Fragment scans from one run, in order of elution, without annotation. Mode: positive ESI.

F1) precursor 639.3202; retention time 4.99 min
over 50% at m/z 466.232, 512.222, 513.228.
15 to 50% at m/z 438.205, 450.205, 464.218, 465.227, 514.234, 637.306, 639.322.

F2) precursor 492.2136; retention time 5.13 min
over 50% at m/z 492.213.
up to 15% at m/z 119.086, 159.113, 179.069, 249.108, 414.205, 460.183.

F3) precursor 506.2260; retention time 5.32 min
over 50% at m/z 506.227.
up to 15% at m/z 84.081, 159.116, 345.215, 427.298, 472.116, 474.200, 503.275.

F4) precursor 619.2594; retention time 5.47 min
over 50% at m/z 441.334, 540.006.
15 to 50% at m/z 442.338, 477.988, 558.015.
up to 15% at m/z 393.971, 413.977, 423.324, 455.987, 475.996.

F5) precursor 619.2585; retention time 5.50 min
over 50% at m/z 441.334, 540.006.
15 to 50% at m/z 442.340, 477.990, 558.015.
up to 15% at m/z 393.971, 415.973, 423.324, 455.987, 475.994.

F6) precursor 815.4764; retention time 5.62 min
over 50% at m/z 757.436, 815.474.
15 to 50% at m/z 270.108, 439.182, 603.361, 640.393, 698.431, 758.443, 797.466, 798.469.

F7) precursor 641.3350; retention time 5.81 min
over 50% at m/z 180.102.
15 to 50% at m/z 303.171.
up to 15% at m/z 181.106, 304.173, 351.174, 516.253.

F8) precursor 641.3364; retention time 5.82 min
over 50% at m/z 180.102.
15 to 50% at m/z 303.170.
up to 15% at m/z 181.105, 304.174, 351.173, 516.253.

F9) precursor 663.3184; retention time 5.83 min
over 50% at m/z 202.084, 313.153.
15 to 50% at m/z 314.155, 325.153, 361.157, 663.318.
up to 15% at m/z 194.061, 326.155, 362.160, 373.160.

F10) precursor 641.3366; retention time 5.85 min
over 50% at m/z 180.102.
15 to 50% at m/z 303.170.
up to 15% at m/z 181.105, 304.173, 351.173, 516.252.

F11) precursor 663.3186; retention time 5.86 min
over 50% at m/z 202.084, 313.152, 361.156.
15 to 50% at m/z 314.158, 325.151, 373.155, 663.316.
up to 15% at m/z 315.165, 326.155, 362.159.

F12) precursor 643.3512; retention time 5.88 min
over 50% at m/z 180.102.
up to 15% at m/z 181.106, 303.171.

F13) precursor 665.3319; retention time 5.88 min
over 50% at m/z 202.084, 315.168, 361.156.
15 to 50% at m/z 194.062, 313.153, 325.153, 327.168, 362.158, 373.156, 665.333.

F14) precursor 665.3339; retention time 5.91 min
over 50% at m/z 202.085, 315.169, 361.156, 665.332.
15 to 50% at m/z 194.062, 313.153, 327.169, 362.160, 373.155.
up to 15% at m/z 203.086.

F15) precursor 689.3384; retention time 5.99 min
over 50% at m/z 180.102.
15 to 50% at m/z 349.158.
up to 15% at m/z 181.105, 301.155, 351.171, 516.249.

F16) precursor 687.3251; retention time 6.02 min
over 50% at m/z 180.102.
15 to 50% at m/z 301.157, 349.158.
up to 15% at m/z 181.107, 350.158, 351.169, 516.256.

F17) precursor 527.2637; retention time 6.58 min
over 50% at m/z 527.265.
up to 15% at m/z 387.298, 393.239, 411.254, 439.218, 440.217.

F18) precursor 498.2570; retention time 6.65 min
over 50% at m/z 184.074.
15 to 50% at m/z 437.204, 498.254.
up to 15% at m/z 124.997, 167.980, 185.077, 198.975, 313.272, 409.178, 438.206.

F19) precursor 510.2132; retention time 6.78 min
over 50% at m/z 258.013, 260.011.
15 to 50% at m/z 203.106, 228.986, 230.984.
up to 15% at m/z 146.059, 178.087, 202.098, 218.117, 259.015.

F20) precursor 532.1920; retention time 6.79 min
over 50% at m/z 530.186, 532.188.
up to 15% at m/z 443.122.

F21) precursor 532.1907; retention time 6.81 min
over 50% at m/z 530.188, 532.187.

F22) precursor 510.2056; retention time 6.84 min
over 50% at m/z 258.013, 260.011.
15 to 50% at m/z 178.087, 203.107, 228.986, 230.984.
up to 15% at m/z 139.111, 202.097, 259.016, 288.023.

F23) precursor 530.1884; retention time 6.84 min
over 50% at m/z 530.185.
15 to 50% at m/z 527.261.
up to 15% at m/z 439.209, 443.119, 528.266.

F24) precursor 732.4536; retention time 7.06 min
over 50% at m/z 184.074, 330.191, 564.388, 582.400.
15 to 50% at m/z 235.207, 565.392, 583.401, 600.411.
up to 15% at m/z 331.194, 601.414.

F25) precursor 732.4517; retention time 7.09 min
over 50% at m/z 184.073, 564.388, 582.401.
15 to 50% at m/z 235.208, 330.190, 565.393, 583.402, 600.409.
up to 15% at m/z 185.077, 331.196.

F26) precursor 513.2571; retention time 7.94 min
over 50% at m/z 198.974, 421.209.
15 to 50% at m/z 339.289, 513.255.
up to 15% at m/z 104.106, 124.939, 184.072, 340.297, 422.212, 423.220.

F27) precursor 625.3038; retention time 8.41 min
over 50% at m/z 622.028.
15 to 50% at m/z 623.031.
up to 15% at m/z 393.969, 477.990, 540.008, 558.015, 625.303.

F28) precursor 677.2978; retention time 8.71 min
over 50% at m/z 581.242, 637.305.
15 to 50% at m/z 525.183, 582.247, 638.309.
up to 15% at m/z 337.022, 393.086, 526.187.

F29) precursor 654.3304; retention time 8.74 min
over 50% at m/z 581.244, 637.303.
15 to 50% at m/z 393.085, 525.182, 582.246, 638.315.
up to 15% at m/z 337.021, 351.225, 391.170, 583.245.

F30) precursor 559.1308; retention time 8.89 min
over 50% at m/z 559.130.
up to 15% at m/z 184.893, 225.041, 286.003.

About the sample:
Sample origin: Kyphosus
MS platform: maXis
This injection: gut section: hindgut 1; material: gut digesta; method: polar C18, ESI positive, DDA, maXis HD; extract: 50% MeOH/H2O
Title: Fishgut Samples from Kona June 2019
